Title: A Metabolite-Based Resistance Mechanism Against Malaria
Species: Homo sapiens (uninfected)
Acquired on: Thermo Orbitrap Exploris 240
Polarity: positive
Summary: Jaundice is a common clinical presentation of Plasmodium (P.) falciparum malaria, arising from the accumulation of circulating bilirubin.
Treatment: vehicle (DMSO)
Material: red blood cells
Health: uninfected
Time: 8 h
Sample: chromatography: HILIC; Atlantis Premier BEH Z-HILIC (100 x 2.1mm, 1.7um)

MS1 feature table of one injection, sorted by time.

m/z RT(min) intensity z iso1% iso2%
636.1439 15.81 1.9e5 - - -
779.9728 15.81 1.7e5 - - -
832.1988 15.81 1.6e5 - - -
845.9634 15.81 1.6e5 - - -
846.0628 15.81 1.5e5 - - -
832.5587 15.81 1.4e5 - - -
721.1922 15.81 1.1e5 - - -
856.9671 15.81 1.1e5 - - -
613.2006 15.81 1.1e5 - - -
896.3687 15.81 1.1e5 - - -
800.0519 15.81 1.0e5 - - -
308.0809 15.81 9.6e4 - - -
86.0962 15.81 8.8e4 - - -
843.0548 15.81 7.8e4 - - -
847.3298 15.81 6.3e4 - - -
340.0804 15.82 5.5e5 1 12 -
799.2645 15.82 4.4e5 - - -
841.5005 15.82 3.5e5 - - -
843.5005 15.82 3.2e5 - - -
893.2359 15.82 2.7e5 - - -
799.1587 15.82 2.5e5 - - -
757.4020 15.82 2.3e5 1 38 108
723.3354 15.82 2.2e5 - - -
893.3529 15.82 2.1e5 1 45 -
893.5305 15.82 1.5e5 - - -
845.8638 15.82 1.4e5 - - -
844.0581 15.82 1.4e5 - - -
799.9456 15.82 1.2e5 - - -
651.1143 15.82 1.2e5 - - -
846.1647 15.82 1.2e5 - - -
798.1056 15.82 8.2e4 - - -
845.1116 15.82 8.2e4 - - -
721.0960 15.82 6.7e4 - - -
857.0675 15.84 2.4e5 - - -
891.1181 15.84 1.8e5 - - -
651.1046 15.84 1.2e5 - - -
759.7012 15.84 1.1e5 - - -
796.4722 15.84 1.0e5 - - -
893.6461 15.84 9.2e4 - - -
841.9442 15.84 6.9e4 - - -
144.9819 15.84 5.2e4 - - -
890.7057 15.85 4.9e5 - - -
759.4517 15.85 3.0e5 - - -
893.2941 15.85 2.4e5 - - -
799.0529 15.85 2.2e5 - - -
841.6672 15.85 1.8e5 - - -
896.0586 15.85 1.1e5 - - -
843.3334 15.85 1.1e5 - - -
842.6101 15.85 1.0e5 - - -
892.4095 15.85 8.3e4 - - -
757.2510 15.87 2.1e5 - - -
798.6855 15.87 8.4e4 - - -
796.4212 15.87 7.9e4 - - -
894.1136 15.87 6.6e4 - - -
838.9972 15.87 5.9e4 - - -
845.7636 15.87 5.2e4 - - -
896.2908 15.89 1.4e5 - - -
847.1087 15.89 8.5e4 - - -
762.1980 15.89 4.8e4 - - -
843.2203 15.90 1.1e5 - - -
799.7364 15.90 9.6e4 - - -
892.1168 15.90 8.2e4 - - -
721.4305 15.90 7.6e4 - - -
798.8413 15.90 7.1e4 - - -
832.1277 15.90 5.6e4 - - -
194.1172 15.92 3.7e5 - - -
891.2350 15.92 9.6e4 - - -
844.3855 15.92 9.0e4 - - -
840.2758 15.92 6.0e4 - - -
780.1550 15.92 5.3e4 - - -
692.0575 15.92 4.4e4 - - -
798.0523 15.93 9.8e4 - - -
758.7511 15.93 8.2e4 - - -
844.4400 15.93 7.9e4 - - -
657.1223 15.93 7.8e4 - - -
845.8307 15.93 6.5e4 - - -
840.9424 15.93 6.1e4 - - -
894.6454 15.93 5.0e4 - - -
799.0000 15.95 1.2e5 - - -
842.8880 15.95 9.6e4 - - -
894.0528 15.95 8.4e4 - - -
889.8793 15.95 7.2e4 - - -
893.7038 15.95 6.9e4 - - -
891.5842 15.95 6.5e4 - - -
795.9971 15.95 4.7e4 - - -
90.0547 15.96 2.2e5 - - -
723.1445 15.96 1.1e5 - - -
845.6630 15.96 9.2e4 - - -
802.5749 15.96 6.4e4 - - -
841.0547 15.98 1.7e5 - - -
832.5576 15.98 9.6e4 - - -
892.2340 15.98 9.3e4 - - -
842.7770 15.98 8.6e4 - - -
723.5260 15.98 7.5e4 - - -
889.7034 15.98 7.1e4 - - -
758.5010 15.98 6.3e4 - - -
843.1660 15.98 5.9e4 - - -
859.4662 15.98 5.1e4 - - -
428.0360 15.99 1.1e5 - - -
889.7621 15.99 8.7e4 - - -
832.3419 15.99 7.7e4 - - -
840.1654 15.99 6.1e4 - - -
887.3499 15.99 5.5e4 - - -
723.4788 15.99 4.7e4 - - -
759.5018 16.01 2.3e5 - - -
796.8419 16.01 1.5e5 - - -
893.4707 16.01 1.2e5 - - -
801.0508 16.01 8.6e4 - - -
798.1570 16.01 7.3e4 - - -
892.1735 16.01 6.9e4 - - -
894.2901 16.01 6.4e4 - - -
802.3673 16.01 6.1e4 - - -
841.1668 16.02 4.4e5 - - -
846.8290 16.02 1.1e5 - - -
797.9994 16.02 7.7e4 - - -
798.7362 16.02 5.7e4 - - -
893.8233 16.02 5.4e4 - - -
850.0545 16.02 5.3e4 - - -
796.8944 16.04 2.6e5 - - -
892.3509 16.04 9.4e4 - - -
723.0967 16.04 8.5e4 - - -
892.5270 16.04 8.5e4 - - -
802.2603 16.04 6.4e4 - - -
841.1108 16.05 3.1e5 - - -
840.3876 16.05 1.2e5 - - -
117.1384 16.05 4.3e4 - - -
378.0571 16.07 2.1e5 - - -
723.1915 16.07 1.4e5 - - -
799.6327 16.07 1.4e5 - - -
800.4207 16.07 7.6e4 - - -
838.1629 16.07 6.7e4 - - -
832.1994 16.07 6.2e4 - - -
896.4039 16.07 5.4e4 - - -
840.2758 16.07 5.2e4 - - -
796.2091 16.07 4.5e4 - - -
400.0390 16.09 4.3e4 - - -
800.2611 16.10 8.6e4 - - -
756.9992 16.10 8.5e4 - - -
894.4086 16.10 6.8e4 - - -
846.6627 16.10 5.6e4 - - -
838.6085 16.10 4.4e4 - - -
757.0503 16.12 1.0e5 2 109 -
800.3165 16.12 7.0e4 - - -
847.0527 16.12 5.6e4 3 77 -
896.2134 16.13 9.3e4 - - -
891.5870 16.13 7.8e4 - - -
74.0976 16.13 6.2e4 - - -
129.1020 16.13 5.4e4 - - -
140.9955 16.13 5.2e4 - - -
798.2109 16.13 5.2e4 - - -
847.9914 16.13 4.4e4 - - -
759.3015 16.15 2.2e5 - - -
842.4436 16.15 7.8e4 - - -
186.9864 16.15 5.8e4 - - -
796.4222 16.15 5.3e4 - - -
847.5524 16.15 4.4e4 - - -
803.5242 16.15 4.3e4 - - -
194.1172 16.16 3.3e5 - - -
893.7621 16.16 8.5e4 - - -
844.7200 16.16 6.8e4 - - -
143.1540 16.16 4.5e4 - - -
843.0554 16.18 7.0e4 - - -
144.0653 16.18 5.5e4 - - -
797.5784 16.18 4.4e4 - - -
184.9852 16.19 5.0e5 - - -
757.2009 16.19 1.7e5 - - -
893.6448 16.19 8.6e4 1 73 -
798.0523 16.19 8.2e4 - - -
798.4215 16.19 8.0e4 - - -
769.1496 16.19 5.2e4 - - -
850.1654 16.19 4.9e4 - - -
843.7229 16.21 3.6e5 - - -
896.5248 16.21 1.1e5 - - -
840.4434 16.21 8.8e4 2 94 -
802.5236 16.21 6.7e4 - - -
892.8832 16.21 5.3e4 - - -
162.9671 16.21 5.0e4 - - -
890.8234 16.23 4.0e5 - - -
838.7757 16.23 8.5e4 - - -
800.0524 16.23 6.7e4 - - -
844.3870 16.23 6.6e4 - - -
894.1134 16.23 6.2e4 - - -
850.5550 16.23 6.0e4 - - -
863.1578 16.23 5.0e4 - - -
759.2512 16.24 2.0e5 2 49 -
757.4015 16.24 1.7e5 - - -
798.9476 16.24 1.4e5 - - -
799.6856 16.24 1.3e5 - - -
759.1511 16.24 1.3e5 - - -
843.2769 16.24 8.8e4 - - -
841.7784 16.24 8.7e4 3 79 -
896.6417 16.24 8.2e4 - - -
838.8318 16.24 7.4e4 - - -
796.7364 16.24 6.0e4 - - -
858.0686 16.24 5.5e4 - - -
723.4307 16.26 1.1e5 - - -
800.2084 16.26 6.9e4 - - -
769.3326 16.26 6.8e4 - - -
893.8790 16.26 6.2e4 - - -
758.6507 16.26 5.3e4 - - -
858.1687 16.26 5.3e4 - - -
798.5789 16.27 1.1e5 - - -
723.4791 16.27 1.0e5 - - -
801.2611 16.27 8.4e4 - - -
844.7760 16.27 8.0e4 - - -
843.2208 16.27 7.6e4 - - -
839.5534 16.27 6.2e4 - - -
799.8922 16.27 5.9e4 - - -
846.5507 16.27 5.8e4 - - -
896.3677 16.27 5.0e4 - - -
798.6323 16.29 1.3e5 - - -
723.2881 16.29 1.2e5 - - -
891.2350 16.29 1.1e5 - - -
846.7186 16.29 1.0e5 - - -
832.4131 16.29 9.6e4 - - -
843.1102 16.29 7.8e4 - - -
798.8941 16.29 5.6e4 - - -
840.8869 16.29 5.3e4 - - -
892.6454 16.29 5.3e4 - - -
118.1224 16.29 4.5e4 - - -
797.1061 16.30 4.3e5 - - -
757.3511 16.30 1.8e5 - - -
759.6519 16.30 1.1e5 - - -
846.9402 16.30 9.3e4 - - -
840.4990 16.30 7.8e4 - - -
891.8227 16.30 7.8e4 - - -
896.8195 16.30 6.7e4 - - -
889.9384 16.30 5.6e4 - - -
796.7890 16.30 5.6e4 - - -
801.4730 16.30 5.2e4 - - -
799.3699 16.32 3.2e5 1 33 -
842.3888 16.32 9.4e4 - - -
844.1641 16.32 8.6e4 - - -
721.3352 16.32 8.5e4 - - -
842.4436 16.32 7.8e4 - - -
850.4445 16.32 6.0e4 - - -
799.7896 16.32 5.8e4 - - -
769.0590 16.32 5.6e4 - - -
846.2211 16.32 5.1e4 - - -
173.0781 16.32 5.1e4 - - -
838.7204 16.32 4.6e4 - - -
171.1489 16.33 2.9e5 - - -
843.5557 16.33 2.8e5 - - -
893.2942 16.33 2.3e5 - - -
796.3152 16.33 1.1e5 - - -
721.1918 16.33 8.6e4 - - -
891.9983 16.33 8.5e4 - - -
798.7895 16.33 6.5e4 - - -
780.1564 16.33 4.9e4 - - -
797.2646 16.35 4.0e5 - - -
846.6073 16.35 1.3e5 - - -
892.1167 16.35 9.0e4 - - -
891.5819 16.35 6.6e4 - - -
838.5530 16.35 5.2e4 - - -
143.9966 16.35 4.8e4 - - -
800.0509 16.36 1.1e5 - - -
841.8333 16.36 7.8e4 - - -
796.2089 16.36 7.3e4 - - -
798.3177 16.36 6.3e4 - - -
798.7375 16.36 6.0e4 - - -
756.4985 16.36 5.9e4 - - -
760.2997 16.36 5.5e4 - - -
849.3317 16.36 5.2e4 - - -
796.4202 16.36 5.1e4 - - -
273.2533 16.36 4.9e4 - - -
845.0536 16.36 4.9e4 - - -
845.2230 16.36 4.8e4 - - -
849.1100 16.36 4.4e4 - - -
893.3536 16.38 2.3e5 - - -
841.0001 16.38 1.2e5 - - -
846.8862 16.38 1.0e5 - - -
892.9400 16.38 9.7e4 - - -
800.1031 16.38 8.2e4 - - -
844.2746 16.38 8.2e4 - - -
846.9967 16.38 7.1e4 - - -
721.2873 16.38 6.8e4 - - -
844.0008 16.40 1.5e5 - - -
799.8412 16.40 8.0e4 - - -
888.2342 16.40 6.7e4 - - -
847.4390 16.40 6.2e4 - - -
840.2219 16.40 5.9e4 - - -
897.2860 16.40 5.7e4 - - -
889.7614 16.41 1.1e5 - - -
714.4747 16.41 6.6e4 - - -
797.9998 16.41 6.1e4 - - -
839.4981 16.41 5.6e4 - - -
845.4423 16.41 5.1e4 - - -
132.1017 16.43 3.1e5 - - -
798.5796 16.43 1.2e5 - - -
892.9993 16.43 1.1e5 1 81 -
780.0639 16.43 6.6e4 - - -
850.2231 16.43 5.9e4 - - -
802.2596 16.43 5.5e4 - - -
759.6019 16.44 1.5e5 - - -
800.1546 16.44 1.2e5 - - -
844.3303 16.44 1.2e5 - - -
797.4753 16.44 1.0e5 - - -
799.9973 16.44 8.4e4 - - -
894.1730 16.44 6.1e4 - - -
847.2186 16.44 5.9e4 - - -
846.7196 16.44 4.9e4 3 126 -
894.7029 16.44 4.3e4 - - -
194.1172 16.46 3.4e5 - - -
799.4225 16.46 3.0e5 - - -
284.2063 16.46 9.4e4 - - -
799.7378 16.46 9.3e4 - - -
845.9412 16.46 8.2e4 - - -
721.3827 16.46 7.9e4 - - -
832.2710 16.46 7.4e4 - - -
801.4202 16.46 7.1e4 - - -
843.1663 16.46 7.0e4 - - -
846.6636 16.46 6.5e4 2 85 -
841.9437 16.46 6.4e4 - - -
889.8810 16.46 6.2e4 - - -
892.3529 16.46 6.2e4 - - -
796.4734 16.46 4.8e4 - - -
757.1510 16.47 2.3e5 - - -
186.9807 16.47 2.2e5 - - -
796.8426 16.47 1.9e5 - - -
375.3211 16.47 1.4e5 - - -
832.4857 16.47 1.0e5 - - -
759.1511 16.47 9.7e4 - - -
845.8639 16.47 7.2e4 - - -
801.0503 16.47 7.0e4 - - -
840.8871 16.47 6.9e4 - - -
758.1999 16.47 6.2e4 - - -
797.5270 16.47 5.5e4 - - -
139.9876 16.47 5.4e4 - - -
801.5785 16.47 4.7e4 - - -
797.1589 16.49 3.7e5 - - -
799.5278 16.49 2.7e5 - - -
759.5524 16.49 2.0e5 - - -
842.9449 16.49 1.2e5 - - -
802.3135 16.49 9.9e4 - - -
842.1664 16.49 7.2e4 - - -
796.7371 16.49 6.3e4 - - -
841.4450 16.50 5.4e5 - - -
797.0535 16.50 4.9e5 - - -
890.7646 16.50 4.0e5 - - -
890.5289 16.50 2.4e5 - - -
802.3671 16.50 1.3e5 1 40 -
797.6844 16.50 1.1e5 - - -
800.2074 16.50 8.2e4 - - -
892.8789 16.50 7.0e4 - - -
889.5849 16.50 5.9e4 - - -
756.9992 16.50 4.7e4 - - -
723.3837 16.52 1.5e5 - - -
846.9411 16.52 9.9e4 1 61 -
841.7778 16.53 1.2e5 - - -
896.2145 16.53 9.7e4 - - -
844.6086 16.53 9.0e4 2 115 -
796.3686 16.53 6.3e4 - - -
893.0582 16.55 1.5e5 1 64 -
714.6418 16.55 1.4e5 - - -
840.3878 16.55 8.6e4 - - -
840.2758 16.55 7.6e4 - - -
848.9941 16.55 5.0e4 - - -
845.7186 16.55 4.9e4 - - -
759.2015 16.57 1.8e5 - - -
844.1117 16.57 9.8e4 3 111 -
842.2210 16.57 8.6e4 - - -
839.0530 16.57 8.1e4 - - -
882.4095 16.57 5.3e4 - - -
794.8405 16.57 4.7e4 - - -
846.7745 16.58 1.1e5 - - -
757.5020 16.58 1.0e5 - - -
844.5526 16.58 1.0e5 - - -
800.2619 16.58 8.3e4 - - -
279.0929 16.58 4.9e4 - - -
801.5268 16.58 4.8e4 - - -
843.0550 16.60 6.7e4 - - -
849.1651 16.60 6.2e4 - - -
832.5579 16.60 6.1e4 - - -
846.9968 16.60 5.4e4 - - -
892.4690 16.60 5.3e4 - - -
438.3782 16.60 4.9e4 - - -
898.9961 16.60 4.8e4 - - -
894.7621 16.60 4.7e4 - - -
843.4442 16.61 1.9e5 - - -
846.1655 16.61 9.7e4 - - -
800.6308 16.61 9.5e4 - - -
845.7669 16.61 8.8e4 - - -
844.1662 16.61 8.3e4 - - -
273.1383 16.61 4.3e4 - - -
892.2338 16.63 1.1e5 - - -
758.3987 16.63 8.9e4 - - -
74.0976 16.63 8.5e4 - - -
714.8924 16.63 7.9e4 - - -
890.4086 16.63 7.4e4 - - -
804.9427 16.63 6.2e4 - - -
850.3320 16.63 6.1e4 - - -
892.2936 16.64 1.6e5 - - -
844.8879 16.64 1.1e5 - - -
851.6638 16.64 7.5e4 - - -
892.4108 16.64 7.4e4 - - -
801.9977 16.64 6.9e4 - - -
894.7047 16.64 6.0e4 - - -
798.2094 16.66 1.7e5 - - -
798.1041 16.66 1.6e5 - - -
841.7236 16.66 1.3e5 - - -
